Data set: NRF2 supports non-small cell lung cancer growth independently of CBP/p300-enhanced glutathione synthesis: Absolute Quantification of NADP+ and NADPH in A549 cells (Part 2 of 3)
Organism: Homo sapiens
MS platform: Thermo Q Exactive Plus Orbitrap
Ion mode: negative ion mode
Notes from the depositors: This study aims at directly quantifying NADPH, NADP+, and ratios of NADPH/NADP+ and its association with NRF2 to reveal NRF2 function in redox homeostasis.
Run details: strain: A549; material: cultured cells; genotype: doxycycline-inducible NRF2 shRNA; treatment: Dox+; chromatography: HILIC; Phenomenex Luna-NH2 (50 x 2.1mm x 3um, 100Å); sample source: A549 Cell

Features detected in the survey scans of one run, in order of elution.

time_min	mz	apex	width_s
0.52	773.496	2.6e5	2
0.52	126.997	2.6e5	3
0.52	587.478	1.7e5	2
0.53	665.347	9.3e5	2
0.53	791.983	9.0e5	7
0.53	206.005	7.6e5	9
0.53	79.452	5.3e5	3
0.53	577.009	4.6e5	4
0.53	708.389	3.5e5	2
0.53	617.063	2.8e5	4
0.53	735.992	2.7e5	2
0.53	703.512	2.6e5	2
0.53	613.005	2.4e5	4
0.53	649.289	1.3e6	2
0.53	142.023	1.1e6	2
0.53	806.989	1.0e6	9
0.53	182.013	5.8e5	16
0.53	155.033	5.4e5	10
0.53	751.483	5.2e5	4
0.53	635.993	4.8e5	3
0.53	397.227	4.5e5	1
0.53	710.481	4.4e5	2
0.53	860.995	3.0e5	5
0.53	694.989	2.9e5	2
0.54	428.023	1.5e6	10
0.54	709.022	1.5e6	8
0.54	649.990	9.2e5	9
0.54	772.995	9.1e5	2
0.54	749.033	8.9e5	5
0.54	141.030	8.9e5	4
0.54	575.496	8.2e5	9
0.54	785.016	6.7e5	7
0.54	720.514	6.4e5	6
0.54	353.201	6.3e5	2
0.54	769.019	5.0e5	3
0.54	802.517	4.9e5	7
0.54	854.998	4.7e5	7
0.54	535.059	4.1e5	6
0.54	781.004	3.7e5	2
0.54	743.975	3.4e5	3
0.54	141.026	1.7e6	11
0.54	223.029	1.6e6	6
0.54	61.227	1.5e6	2
0.54	702.027	1.1e6	8
0.54	850.526	9.8e5	4
0.54	305.000	7.8e5	3
0.54	293.179	7.4e5	2
0.54	724.013	4.3e5	4
0.54	823.011	4.2e5	8
0.54	554.014	2.2e5	3
0.55	71.014	1.9e6	2
0.55	309.174	9.6e5	2
0.55	339.200	9.4e5	2
0.55	609.489	4.7e5	5
0.55	68.783	2.2e5	6
0.55	563.014	8.0e5	7
0.55	85.030	5.3e5	5
0.55	101.025	5.1e5	5
0.55	662.010	5.0e5	6
0.55	226.028	2.8e5	5
0.56	850.025	1.8e6	5
0.56	686.520	1.3e6	7
0.56	761.013	1.2e6	6
0.56	750.981	1.1e6	8
0.56	153.017	9.5e5	5
0.56	96.759	8.2e5	9
0.56	210.008	7.4e5	14
0.56	721.556	4.5e5	3
0.56	862.506	4.5e5	2
0.56	761.515	4.3e5	7
0.56	498.092	3.7e5	3
0.56	843.520	3.3e5	4
0.56	343.063	3.0e5	6
0.56	826.519	2.9e5	2
0.56	88.564	2.7e5	4
0.56	61.227	1.9e6	4
0.56	704.110	1.9e6	3
0.56	265.148	1.8e6	2
0.56	740.004	1.8e6	8
0.56	529.273	1.7e6	2
0.56	151.062	1.6e6	5
0.56	720.012	1.5e6	4
0.56	272.013	1.4e6	10
0.56	862.005	1.4e6	2
0.56	690.991	1.2e6	8
0.56	756.543	1.1e6	5
0.56	797.544	1.1e6	5
0.56	436.020	1.1e6	9
0.56	288.008	9.7e5	8
0.56	891.026	9.5e5	5
0.56	739.503	9.3e5	8
0.56	786.113	9.2e5	2
0.56	611.277	8.9e5	2
0.56	879.547	8.1e5	3
0.56	865.031	7.4e5	4
0.56	638.010	7.1e5	8
0.56	843.017	6.9e5	4
0.56	693.280	6.0e5	2
0.56	708.032	5.6e5	6
0.56	518.022	5.4e5	9
0.56	597.008	5.2e5	6
0.56	897.504	4.7e5	9
0.56	831.539	4.7e5	4
0.56	616.998	4.6e5	6
0.56	775.284	4.6e5	2
0.56	534.495	4.4e5	9
0.56	122.023	4.2e5	12
0.56	691.190	4.2e5	8
0.56	322.084	3.9e5	4
0.56	71.034	3.5e5	9
0.56	676.994	3.2e5	5
0.56	401.042	2.6e5	5
0.56	73.003	2.5e5	4
0.56	813.036	2.5e5	6
0.56	577.551	2.3e5	4
0.56	64.808	2.1e5	8
0.57	604.016	1.6e6	5
0.57	311.169	1.5e6	2
0.57	310.151	1.4e6	4
0.57	809.525	1.3e6	5
0.57	679.011	1.3e6	7
0.57	79.452	1.3e6	3
0.57	89.025	1.2e6	5
0.57	76.258	9.6e5	9
0.57	791.025	8.3e5	5
0.57	821.505	8.0e5	6
0.57	674.037	7.9e5	3
0.57	673.030	6.9e5	6
0.57	117.260	6.6e5	7
0.57	363.252	6.3e5	2
0.57	888.991	5.3e5	9
0.57	884.018	5.2e5	7
0.57	241.093	4.4e5	6
0.57	891.527	4.4e5	5
0.57	873.986	4.1e5	4
0.57	137.761	3.7e5	7
0.57	785.517	3.6e5	4
0.57	447.036	3.1e5	10
0.57	211.082	3.1e5	5
0.57	281.249	1.9e6	2
0.57	727.522	1.6e6	5
0.57	553.013	1.4e6	9
0.57	261.059	1.4e6	5
0.57	802.016	1.1e6	3
0.57	780.505	9.0e5	4
0.57	744.014	7.0e5	5
0.57	790.034	7.0e5	6
0.57	703.011	5.7e5	4
0.57	323.096	5.4e5	7
0.57	851.025	5.3e5	5
0.57	119.035	4.1e5	4
0.57	269.249	3.9e5	3
0.57	194.989	3.1e5	3
0.58	838.545	9.7e5	6
0.58	390.034	7.4e5	9
0.58	635.015	7.0e5	5
0.58	831.036	7.0e5	6
0.58	70.339	6.9e5	7
0.58	813.997	6.5e5	3
0.58	715.542	5.8e5	7
0.58	143.035	5.3e5	6
0.58	568.978	4.1e5	5
0.58	297.154	7.7e5	2
0.58	747.253	7.4e5	2
0.59	665.250	1.5e6	2
0.59	826.017	5.0e5	5
0.59	82.003	4.8e5	6
0.59	405.224	4.2e5	3
0.59	829.256	3.6e5	2
0.59	142.996	3.6e5	11
0.59	183.076	2.8e5	2
0.59	469.057	1.2e6	6
0.59	161.046	8.5e5	6
0.59	799.048	8.1e5	6
0.59	608.091	5.1e5	5
0.59	554.015	3.2e5	5
0.59	296.136	2.7e5	3
0.60	616.498	1.1e6	8
0.60	458.076	8.2e5	3
0.60	526.087	7.7e5	5
0.60	718.048	4.7e5	6
0.60	862.506	4.7e5	3
0.60	872.038	3.9e5	7
0.60	534.015	2.6e5	4
0.60	130.090	2.3e5	2
0.60	440.998	1.0e6	12
0.60	280.078	9.4e5	4
0.60	696.990	7.6e5	10
0.60	567.987	7.4e5	6
0.60	241.217	7.4e5	3
0.60	540.080	6.3e5	4
0.60	144.025	5.5e5	6
0.60	650.493	4.7e5	2
0.60	593.025	3.7e5	4
0.60	622.082	3.6e5	3
0.60	703.514	3.4e5	2
0.60	253.218	2.2e5	1
0.61	116.072	1.9e6	3
0.61	212.065	1.7e6	4
0.61	346.019	1.3e6	11
